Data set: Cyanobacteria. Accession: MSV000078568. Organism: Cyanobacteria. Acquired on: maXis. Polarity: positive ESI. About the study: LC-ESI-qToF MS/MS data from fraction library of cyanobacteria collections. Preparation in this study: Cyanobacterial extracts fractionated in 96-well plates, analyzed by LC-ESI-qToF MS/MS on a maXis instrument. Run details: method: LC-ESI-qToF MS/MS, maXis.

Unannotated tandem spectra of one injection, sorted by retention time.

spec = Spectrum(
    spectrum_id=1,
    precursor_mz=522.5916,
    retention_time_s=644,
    Mz=np.array([522.5961,520.5853,270.3203,184.8875,478.3139,519.3467,268.2979,84.9412,177.1154,450.7525,392.3913,226.9548,271.3190,320.8409,388.8598,412.0531,480.5241,252.8773]),
    rel=np.array([100,11,9,6,6,5,4,4,4,4,3,3,3,3,3,3,3,3])
)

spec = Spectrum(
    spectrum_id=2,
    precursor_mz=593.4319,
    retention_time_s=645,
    Mz=np.array([593.4376,390.2615,491.3345,388.8528,456.8357,253.1046,590.4198,226.9475,575.4236,437.8945,478.3533,252.8745,346.2758,295.1517,407.2816,461.3656,311.7456,591.3994]),
    rel=np.array([100,28,21,16,14,13,13,11,11,10,10,10,10,9,9,9,8,8])
)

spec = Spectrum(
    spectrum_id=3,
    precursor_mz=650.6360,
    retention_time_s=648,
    Mz=np.array([650.6447,632.6336,284.2948,633.6309,634.6290,648.4592,266.2828,226.9558,302.3066,630.6234,263.1626,647.5269,647.4553,158.9650,447.8997,630.6140,631.6246,446.8819]),
    rel=np.array([100,44,26,15,14,12,11,10,10,9,8,8,7,7,7,7,7,6])
)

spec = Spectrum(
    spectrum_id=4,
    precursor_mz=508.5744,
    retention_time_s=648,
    Mz=np.array([508.5807,506.3507,468.4594,306.8944,338.6511,254.2681,437.3118,284.3307,195.0954,477.3840,254.2903,440.1550,505.7234,446.3691,505.3206,506.5560,158.9642,426.7918]),
    rel=np.array([100,7,6,5,5,4,4,4,4,4,4,3,3,3,3,3,3,3])
)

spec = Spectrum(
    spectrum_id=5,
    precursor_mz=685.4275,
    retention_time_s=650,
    Mz=np.array([685.4338,226.9527,247.1275,381.1436,328.9174,546.1655,118.0053,235.1676,218.1481,200.9432,640.5961,682.6056,390.2451,392.2191,249.1497,507.3674,249.0178,489.3471]),
    rel=np.array([100,17,13,12,11,10,10,9,9,9,9,8,8,8,8,8,8,8])
)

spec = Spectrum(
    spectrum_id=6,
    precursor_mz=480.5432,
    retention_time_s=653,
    Mz=np.array([477.3154,256.2975,478.4058,420.8133,409.4995,410.7933,368.4474,478.3148,397.1728,185.9857,298.9407,184.1376,441.3141,475.4762,198.1118,218.9186,337.2529,284.8036]),
    rel=np.array([100,55,45,38,37,36,36,36,35,34,33,32,32,32,31,30,30,29])
)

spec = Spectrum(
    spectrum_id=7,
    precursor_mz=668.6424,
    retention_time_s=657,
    Mz=np.array([226.9502,282.2751,362.9262,665.4416,650.6504,666.4156,318.3020,651.6627,381.2795,300.2917,265.2800,378.8932,272.1311,368.4022,369.3846,264.2752,512.8649,460.8616]),
    rel=np.array([100,57,54,45,42,40,38,36,35,34,32,31,30,30,30,30,30,28])
)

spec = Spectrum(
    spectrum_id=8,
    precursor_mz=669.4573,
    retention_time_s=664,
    Mz=np.array([669.4653,430.9186,226.9522,158.9611,666.0139,264.2669,651.6381,384.4098,650.6299,362.9151,666.7137,182.1273,256.2551,301.2949,634.8591,635.3768,667.1238,300.0463]),
    rel=np.array([100,23,22,16,12,12,12,11,11,11,10,10,10,10,10,10,10,9])
)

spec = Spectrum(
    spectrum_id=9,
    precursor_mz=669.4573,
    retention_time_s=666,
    Mz=np.array([669.4667,226.9489,666.4371,362.9305,498.9044,650.6469,92.0546,265.2464,565.0795,282.2854,603.4775,226.1687,251.1229,571.8367,101.0982,234.1579,431.9089,283.2505]),
    rel=np.array([100,32,17,12,12,9,9,9,9,8,8,7,7,7,7,7,7,7])
)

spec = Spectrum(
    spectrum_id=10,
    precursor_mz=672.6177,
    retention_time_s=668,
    Mz=np.array([672.6260,670.6114,669.9660,669.4651,670.4678,670.9754,146.1172,226.9543,668.6259,313.1843,610.8860,541.3345,634.8967,650.6143,624.0262,498.9212,505.3120,659.4417]),
    rel=np.array([100,31,23,20,14,8,7,5,4,4,3,3,3,3,3,3,3,3])
)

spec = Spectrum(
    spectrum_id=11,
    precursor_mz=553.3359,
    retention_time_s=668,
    Mz=np.array([497.2792,498.2811,441.2131,362.9258,550.6309,551.6296,499.2848,385.1617,442.2309,500.2928]),
    rel=np.array([100,31,13,8,7,7,5,4,4,4])
)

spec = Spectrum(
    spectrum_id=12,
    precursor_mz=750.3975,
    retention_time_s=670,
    Mz=np.array([709.3808,711.3809,710.3837,712.3832,750.4031,693.3683,713.3875,693.3328]),
    rel=np.array([100,57,50,23,5,5,4,3])
)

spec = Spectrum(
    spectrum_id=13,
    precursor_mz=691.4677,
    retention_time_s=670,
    Mz=np.array([691.4717,263.1615,547.3916,645.4648,348.2272,235.1323,349.2237,226.9495,294.1738,264.1620,293.1717,169.0526,179.1101,275.1971,207.1390,321.2358,646.4624,262.8899]),
    rel=np.array([100,79,33,28,25,22,18,18,18,17,17,17,16,15,14,14,14,13])
)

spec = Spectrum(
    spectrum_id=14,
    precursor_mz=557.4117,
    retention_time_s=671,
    Mz=np.array([557.4171,498.2833,216.9238,290.1431,289.1434,158.9622,260.0978,554.5975,499.2908,226.9420,352.8948,354.9879,391.0804,554.3765,235.1521,555.3510,322.9632,553.8666]),
    rel=np.array([100,11,6,6,6,5,5,5,5,5,5,5,5,5,4,4,4,4])
)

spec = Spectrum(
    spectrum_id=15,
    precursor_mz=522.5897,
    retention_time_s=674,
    Mz=np.array([522.5962,320.8667,184.8905,520.5722,388.8477,270.3197,201.0275,426.6596,186.8988,254.2836,226.9548,520.5367,220.8428,196.9202,279.0691,391.0879,519.3240,144.9848]),
    rel=np.array([100,14,12,9,6,6,5,5,5,5,5,4,4,4,4,4,4,4])
)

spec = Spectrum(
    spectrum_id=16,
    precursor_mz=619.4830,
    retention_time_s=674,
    Mz=np.array([235.1316,291.1858,236.1308,619.4841,292.2000,517.3541,304.2725,226.9537,617.4201,573.4869,303.2664,475.4291,275.1926,422.3008,293.2144,123.1031,324.2031,486.7433]),
    rel=np.array([100,25,19,14,12,11,10,10,10,9,9,9,9,8,8,7,7,7])
)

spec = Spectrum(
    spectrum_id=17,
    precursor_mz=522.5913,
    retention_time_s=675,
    Mz=np.array([522.5979,520.5734,270.3174,320.8685,184.8825,182.9016,355.7342,268.2963,210.0031,270.2722,253.8997,251.1198,520.3144,384.2733,492.5788,319.1649,349.2036,452.2408]),
    rel=np.array([100,14,10,4,4,4,4,4,4,4,4,4,4,3,3,3,3,3])
)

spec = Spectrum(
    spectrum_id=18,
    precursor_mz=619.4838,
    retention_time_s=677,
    Mz=np.array([235.1301,619.4869,291.1932,475.4131,547.3953,236.1337,121.0621,275.1999,293.2089,407.2717,304.2740,476.4122,292.2000,264.2081,535.4061,506.3950,138.0269,226.9570]),
    rel=np.array([100,24,21,21,21,20,20,16,14,14,12,11,10,10,9,9,8,8])
)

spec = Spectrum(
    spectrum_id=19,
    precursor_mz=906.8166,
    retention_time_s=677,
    Mz=np.array([226.9504,634.8706,362.9284,770.8500,158.9663,702.8574,430.9084,671.6099,227.9566,498.9001,305.1465,235.1339,672.6265,904.5975,600.8967,802.8218,550.4530,475.0691]),
    rel=np.array([100,32,27,25,24,21,17,13,11,11,10,10,10,10,9,9,9,9])
)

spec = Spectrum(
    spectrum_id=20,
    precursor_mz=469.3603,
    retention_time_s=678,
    Mz=np.array([469.3662,466.5384,467.5373,242.2881,285.8063,367.7078,453.8055,383.0231,421.1630,437.5374,466.2658,218.9281,289.1809,467.3181,270.3123,293.1441,332.1962,235.1252]),
    rel=np.array([100,33,25,9,7,7,7,6,6,6,6,6,6,6,6,6,6,6])
)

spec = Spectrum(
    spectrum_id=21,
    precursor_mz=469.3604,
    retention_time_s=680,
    Mz=np.array([469.3657,466.5348,467.3743,467.5331,467.8141,421.1590,308.3364,226.9603,466.8259,378.7465,255.0829,243.2882,467.7711,241.1880,437.8370,346.3163,354.0293,331.0545]),
    rel=np.array([100,19,16,15,6,5,4,4,4,4,4,4,4,3,3,3,3,3])
)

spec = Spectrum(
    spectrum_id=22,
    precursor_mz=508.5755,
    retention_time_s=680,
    Mz=np.array([508.5805,270.3179,256.2994,506.6062,469.0246,235.1342,307.7844,149.1000,505.4287,242.2834,470.3445,506.5256,240.2647,408.7921,272.3252,451.8063,263.0709,436.4805]),
    rel=np.array([100,8,5,4,4,4,4,4,4,3,3,3,3,3,3,3,3,3])
)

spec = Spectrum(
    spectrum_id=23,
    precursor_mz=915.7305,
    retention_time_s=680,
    Mz=np.array([469.3663,470.3727,471.3708,472.3734,294.9288,912.6105,709.1495,242.0667,226.9537,520.2706,422.8830,168.8110,710.6714,869.5121,909.0076,174.8268,380.0258,421.1504]),
    rel=np.array([100,36,6,5,5,5,4,4,3,3,3,3,3,3,3,3,3,3])
)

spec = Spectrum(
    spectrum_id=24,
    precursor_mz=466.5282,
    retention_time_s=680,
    Mz=np.array([466.5337,421.1557,331.1888,422.1579,464.5237,354.1890,398.7621,95.0831,109.1030,390.2590,353.1714,332.1998,158.9644,313.1793,295.0760,399.1755,366.6895,404.7740]),
    rel=np.array([100,46,19,18,16,14,14,13,13,12,12,12,11,11,11,11,11,10])
)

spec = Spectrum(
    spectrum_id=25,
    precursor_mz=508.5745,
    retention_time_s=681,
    Mz=np.array([508.5809,469.3723,506.5441,344.3003,179.1104,102.0914,121.1020,244.2886,424.9067,380.8638,467.1638,441.5341,506.4981,256.2804,270.3202,282.3240,284.3005,506.4071]),
    rel=np.array([100,9,6,3,3,3,3,3,3,3,3,3,3,3,3,2,2,2])
)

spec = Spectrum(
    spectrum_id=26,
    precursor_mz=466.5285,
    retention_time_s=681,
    Mz=np.array([421.1573,331.1849,353.1721,464.5416,423.1608,145.0258,410.8989,240.2552,159.0395,109.1015,332.1896,451.4505,223.9209,158.9642,434.1670,464.0631,264.1725,257.1164]),
    rel=np.array([100,40,38,32,30,30,29,29,26,24,24,24,24,23,23,23,23,22])
)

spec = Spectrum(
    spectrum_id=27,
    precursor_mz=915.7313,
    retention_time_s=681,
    Mz=np.array([469.3654,470.3737,226.9496,557.1288,149.1411,622.8581,294.9454,471.2940,583.9005,913.6750,251.1644,481.5679,676.9797,605.1929,176.1554,295.9446,608.2568,492.4736]),
    rel=np.array([100,49,24,13,12,11,10,10,10,10,9,9,9,9,9,9,9,9])
)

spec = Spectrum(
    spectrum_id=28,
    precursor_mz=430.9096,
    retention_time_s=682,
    Mz=np.array([226.9531,429.3715,165.0892,429.2973,158.9635,428.3022,205.1211,362.9162,165.9269,176.1341,165.1228,294.2588,364.9794,219.1367,115.9088,347.1419,163.1122,166.1885]),
    rel=np.array([100,49,21,15,13,11,9,8,7,7,7,7,6,6,6,6,6,6])
)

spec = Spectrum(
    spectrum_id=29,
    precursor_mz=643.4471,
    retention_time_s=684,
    Mz=np.array([331.1904,346.2715,332.1876,263.1593,257.1131,391.2588,640.9413,390.2600,641.4648,255.2368,347.2711,235.1338,297.1851,468.3816,641.4329,183.0660,145.0232,177.1658]),
    rel=np.array([100,53,35,30,27,27,27,25,22,20,19,18,17,17,17,17,16,16])
)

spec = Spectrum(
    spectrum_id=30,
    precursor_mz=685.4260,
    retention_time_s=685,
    Mz=np.array([621.4747,519.3616,685.4273,622.4780,520.3716,643.4478,348.2234,169.0513,243.1046,217.1936,146.1182,243.1751,456.9345,136.0723,213.1530,372.2165,408.2723,491.2064]),
    rel=np.array([100,60,40,19,16,14,13,11,11,9,8,8,8,8,8,8,8,8])
)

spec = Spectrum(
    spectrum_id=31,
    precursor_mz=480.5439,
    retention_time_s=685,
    Mz=np.array([355.2632,228.2757,229.0727,457.5390,411.1327,132.1221,256.3076,280.8810,439.0240,296.3349,226.2080,240.2736,343.0124,412.9143,413.2541,196.0445,243.9402,440.9486]),
    rel=np.array([100,79,79,75,68,66,66,65,65,63,59,59,59,59,59,56,54,54])
)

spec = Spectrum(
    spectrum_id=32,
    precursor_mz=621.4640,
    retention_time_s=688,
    Mz=np.array([621.4708,207.0996,390.2621,519.3640,149.0942,235.1318,619.4866,447.3835,291.1929,304.2733,391.2672,618.4700,292.1966,293.2084,520.3655,305.2775,346.2720,573.4860]),
    rel=np.array([100,50,30,30,27,26,21,16,16,16,15,15,13,13,9,9,8,7])
)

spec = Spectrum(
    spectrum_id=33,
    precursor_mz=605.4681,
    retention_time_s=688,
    Mz=np.array([605.4733,603.4125,603.4532,499.2939,333.1755,257.0620,202.9709,404.8210,313.1703,123.1075,182.0764,292.2036,313.2685,442.2239,213.0455,265.9608,557.1235,100.0743]),
    rel=np.array([100,19,11,6,6,6,5,5,5,5,5,5,5,5,5,5,5,4])
)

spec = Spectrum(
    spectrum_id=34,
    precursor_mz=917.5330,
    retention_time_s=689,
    Mz=np.array([917.5331,520.2417,885.5289,492.2522,226.9488,331.1877,362.9290,158.9646,789.9904,914.6966,494.5621,606.2844,607.2923,252.8892,651.8321,719.8569,447.8753,648.3177]),
    rel=np.array([100,52,52,51,43,41,40,35,33,31,30,29,29,27,26,26,24,24])
)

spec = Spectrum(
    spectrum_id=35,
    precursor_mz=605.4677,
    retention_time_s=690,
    Mz=np.array([605.4739,603.4571,603.4187,226.9518,421.1550,158.9638,521.5822,200.9556,400.1216,392.7667,227.8272,268.2997,313.2795,363.9383,584.1389,207.1519,249.7184,601.4573]),
    rel=np.array([100,24,11,9,8,7,6,6,5,5,5,4,4,4,4,4,4,4])
)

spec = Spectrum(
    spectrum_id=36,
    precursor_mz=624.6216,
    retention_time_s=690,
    Mz=np.array([621.4725,622.4684,624.6287,520.3692,519.3663,208.1074,407.2758,294.2110,284.3022,311.2935,158.9627,207.1001,347.2718,392.2642,211.0618,622.7096,421.1515,606.6187]),
    rel=np.array([100,74,47,32,30,21,18,17,16,16,15,14,14,13,13,13,13,13])
)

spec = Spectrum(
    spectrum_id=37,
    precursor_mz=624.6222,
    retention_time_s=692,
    Mz=np.array([621.4695,624.6259,622.4697,235.1288,519.3743,420.8885,520.3705,236.1380,341.3638,302.3012,340.3562,392.2702,477.4124,394.2712,391.2607,179.1050,158.9667,407.2767]),
    rel=np.array([100,62,57,28,28,22,18,18,17,16,13,13,13,13,12,12,11,11])
)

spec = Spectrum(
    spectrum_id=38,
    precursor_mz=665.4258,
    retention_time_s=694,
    Mz=np.array([408.1915,384.2722,409.1957,410.1896,226.9519,250.2549,368.2789,385.2805,364.1936,665.4254,306.2379,501.3304,136.0368,663.7155,616.5231,158.9624,395.2696,337.2203]),
    rel=np.array([100,51,32,32,28,19,18,14,14,13,12,11,11,10,9,9,9,9])
)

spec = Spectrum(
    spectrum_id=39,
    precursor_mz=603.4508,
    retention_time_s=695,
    Mz=np.array([603.4560,421.1538,226.9469,251.1991,313.2777,347.2184,362.9219,514.7509,601.6566,362.6755,422.1607,556.6718,291.1986,546.4866,338.3326,227.9536,363.6920,216.0982]),
    rel=np.array([100,11,7,6,6,5,5,5,5,5,5,5,5,4,4,4,4,4])
)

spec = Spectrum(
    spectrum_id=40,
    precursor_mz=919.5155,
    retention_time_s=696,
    Mz=np.array([226.9521,919.5275,235.1340,661.3083,917.5571,362.9229,633.3100,787.8526,543.2346,803.5271,158.9648,622.3367,559.2729,461.2382,845.4555,350.2605,635.3228,294.9438]),
    rel=np.array([100,73,59,53,51,44,44,44,42,41,40,39,39,37,37,35,35,34])
)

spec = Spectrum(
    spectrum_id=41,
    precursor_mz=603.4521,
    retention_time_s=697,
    Mz=np.array([603.4595,421.1551,291.1956,353.1562,158.9598,601.5645,313.2726,594.7601,399.1630,601.4396,270.9831,601.5153,557.1379,467.1616,533.4308,217.0910,231.2104,338.9148]),
    rel=np.array([100,13,4,4,3,3,3,3,3,3,3,3,2,2,2,2,2,2])
)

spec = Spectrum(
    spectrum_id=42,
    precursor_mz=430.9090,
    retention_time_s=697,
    Mz=np.array([226.9530,158.9634,227.9562,429.3802,314.1787,94.9937,184.8992,363.2555,428.3075,361.1949,108.0934,362.9346,388.8600,153.0972,165.0948,320.8708,146.1231,225.9536]),
    rel=np.array([100,23,19,10,9,9,9,9,9,9,9,9,9,8,8,8,7,7])
)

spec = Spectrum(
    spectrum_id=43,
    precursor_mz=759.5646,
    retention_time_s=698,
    Mz=np.array([647.4438,226.9500,227.9657,488.1725,491.9396,193.0826,136.0354,690.6445,311.0751,662.4453,377.3028,631.4511,166.0169,625.0010,353.1758,447.2739,756.5016,132.0674]),
    rel=np.array([100,54,30,30,28,27,27,27,26,26,25,25,25,25,24,24,24,23])
)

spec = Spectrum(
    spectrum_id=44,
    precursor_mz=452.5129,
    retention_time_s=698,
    Mz=np.array([385.1815,256.2953,406.8465,450.2298,339.0287,450.3350,230.2462,228.2633,184.8885,386.3095,213.1272,259.0286]),
    rel=np.array([100,66,54,53,50,48,46,45,44,40,38,38])
)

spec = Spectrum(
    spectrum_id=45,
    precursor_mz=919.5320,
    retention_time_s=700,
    Mz=np.array([226.9530,917.5508,633.3171,677.9656,919.5197,559.2914,817.3948,294.9445,551.2563,634.3227,462.2281,593.2667,475.0955,150.0931,649.2849,650.8478,790.0108,389.1548]),
    rel=np.array([100,98,74,68,62,55,52,48,43,39,38,35,35,34,33,31,31,30])
)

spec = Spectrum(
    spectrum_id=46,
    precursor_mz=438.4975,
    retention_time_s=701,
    Mz=np.array([371.1884,393.3273,331.1944,322.8669,398.3403,436.2281,243.2910,215.2563,141.0908,362.1828,388.1539,152.8412,214.2575,229.0908]),
    rel=np.array([100,96,86,84,84,84,79,77,73,73,71,68,68,68])
)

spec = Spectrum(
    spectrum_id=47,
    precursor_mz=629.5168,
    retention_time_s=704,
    Mz=np.array([629.5223,290.2426,376.2469,362.2729,377.2463,332.2511,362.9153,226.9451,291.2452,422.1833,612.5403,343.2268,447.3289,488.4016,136.0401,430.0633,182.0338,229.1213]),
    rel=np.array([100,29,26,18,15,14,11,9,8,8,7,7,7,7,7,6,6,6])
)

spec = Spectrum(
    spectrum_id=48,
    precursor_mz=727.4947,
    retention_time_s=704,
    Mz=np.array([685.4372,686.4369,727.5014,687.4399,226.9535,688.4371,685.5707,607.4135,243.1671,592.8167,628.8934,723.4616,438.4036,725.5236,695.9664,372.2672,421.1509,671.5694]),
    rel=np.array([100,86,57,24,21,16,11,9,9,8,8,8,8,8,7,7,7,7])
)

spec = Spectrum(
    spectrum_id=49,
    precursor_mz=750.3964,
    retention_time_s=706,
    Mz=np.array([709.3832,710.3751,711.3822,685.4363,226.9512,713.3787,746.8550,163.0860,686.4386,706.7714,421.1561,712.3747,298.8451,509.5463,637.7183,293.1814,303.1335,477.1888]),
    rel=np.array([100,59,38,22,15,14,14,11,11,11,10,10,9,9,9,9,9,9])
)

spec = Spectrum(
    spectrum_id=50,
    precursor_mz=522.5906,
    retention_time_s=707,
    Mz=np.array([522.5978,520.5775,270.3201,241.2063,519.8303,226.9750,317.9186,519.3124,393.4813,446.1043,479.9924,318.9308,184.8912,271.2879,321.8592,289.1128,407.3201,476.4366]),
    rel=np.array([100,5,4,4,4,3,3,3,3,3,3,2,2,2,2,2,2,2])
)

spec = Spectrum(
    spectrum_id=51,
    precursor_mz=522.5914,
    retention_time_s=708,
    Mz=np.array([522.5968,520.5784,270.3120,271.3194,364.6909,148.9808,158.9718,245.0762,421.1575,243.9838,302.1847,474.4578,348.9692,254.2904,317.0499,457.8288,194.1986,513.7141]),
    rel=np.array([100,13,8,7,4,4,4,4,4,4,4,4,4,4,4,4,3,3])
)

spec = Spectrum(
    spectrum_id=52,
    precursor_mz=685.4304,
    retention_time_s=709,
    Mz=np.array([685.4376]),
    rel=np.array([100])
)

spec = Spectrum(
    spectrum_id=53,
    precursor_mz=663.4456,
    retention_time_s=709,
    Mz=np.array([495.2651,607.3922,439.2014,496.2720,551.3303,290.2442,661.4457,384.2757,226.9534,362.9270,430.9185,660.5197,497.2822,250.2485,661.5093,552.3405,440.2106,384.1413]),
    rel=np.array([100,50,49,48,38,28,28,25,21,21,19,18,18,17,16,16,13,13])
)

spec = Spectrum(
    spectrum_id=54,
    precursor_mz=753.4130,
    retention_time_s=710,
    Mz=np.array([685.4301,686.4390,711.3814,710.3856,709.3854,753.4120,712.3824,663.4595,226.9514,158.9581,379.9399,750.5136,244.1019,363.9424,634.3213,693.1226,372.1707,544.0325]),
    rel=np.array([100,52,41,29,21,16,15,13,12,9,9,8,7,7,7,7,7,7])
)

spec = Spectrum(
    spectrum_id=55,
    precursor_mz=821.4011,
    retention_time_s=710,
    Mz=np.array([685.4338,686.4417,161.1097,226.9517,818.6480,819.6420,687.4539,160.1080,163.1392,821.4022,404.2130,158.9630,295.9480,464.9380,706.5697,155.1282,218.0834,583.8796]),
    rel=np.array([100,62,23,22,17,16,16,13,12,12,12,12,12,12,11,11,11,10])
)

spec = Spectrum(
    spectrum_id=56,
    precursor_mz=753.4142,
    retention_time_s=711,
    Mz=np.array([685.4362,686.4313,709.3732,711.3847,710.3747,226.9520,687.4468,712.3759,94.0687,619.5065,753.4149,158.9644,685.5201,702.8507,751.5267,751.4893,215.0780,228.9611]),
    rel=np.array([100,37,29,25,24,22,21,16,12,11,11,10,10,8,8,7,7,7])
)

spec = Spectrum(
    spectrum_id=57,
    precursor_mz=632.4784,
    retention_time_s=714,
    Mz=np.array([226.9499,430.9120,390.2616,362.9259,346.2727,632.4793,158.9631,376.2464,347.2760,391.2617,372.2472,136.0363,223.0756,306.2012,332.2438,294.9379,359.2453,571.4515]),
    rel=np.array([100,86,71,58,45,43,40,28,27,25,19,17,13,13,13,12,12,12])
)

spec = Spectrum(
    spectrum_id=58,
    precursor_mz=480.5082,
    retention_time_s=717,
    Mz=np.array([480.5131,256.2601,228.2296,478.5432,257.2688,284.3031,242.2859,331.1984,154.1553,173.1619,441.2883,109.1054,477.3981,272.1897,297.2947,383.2284,107.9671,285.3076]),
    rel=np.array([100,9,6,4,4,4,3,3,3,3,3,2,2,2,2,2,2,2])
)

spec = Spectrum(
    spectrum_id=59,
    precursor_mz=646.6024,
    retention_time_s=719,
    Mz=np.array([547.3896,138.0266,211.0538,646.6031,263.1625,390.2604,477.3528,548.4084,226.9545,158.9665,319.2325,284.2964,644.5006,295.1524,631.4919,267.1186,351.2166,225.0738]),
    rel=np.array([100,64,62,62,59,55,50,49,42,41,38,38,37,37,37,34,34,34])
)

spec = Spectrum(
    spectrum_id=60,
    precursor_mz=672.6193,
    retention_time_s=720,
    Mz=np.array([672.6235,669.9655,284.2667,226.9531,670.6147,669.3193,362.9249,573.4089,669.5170,669.6795,275.1499,227.9504,95.0829,353.1753,637.3510,141.0458,493.3526,243.9432]),
    rel=np.array([100,29,18,17,15,12,12,12,12,12,10,10,10,10,10,10,9,9])
)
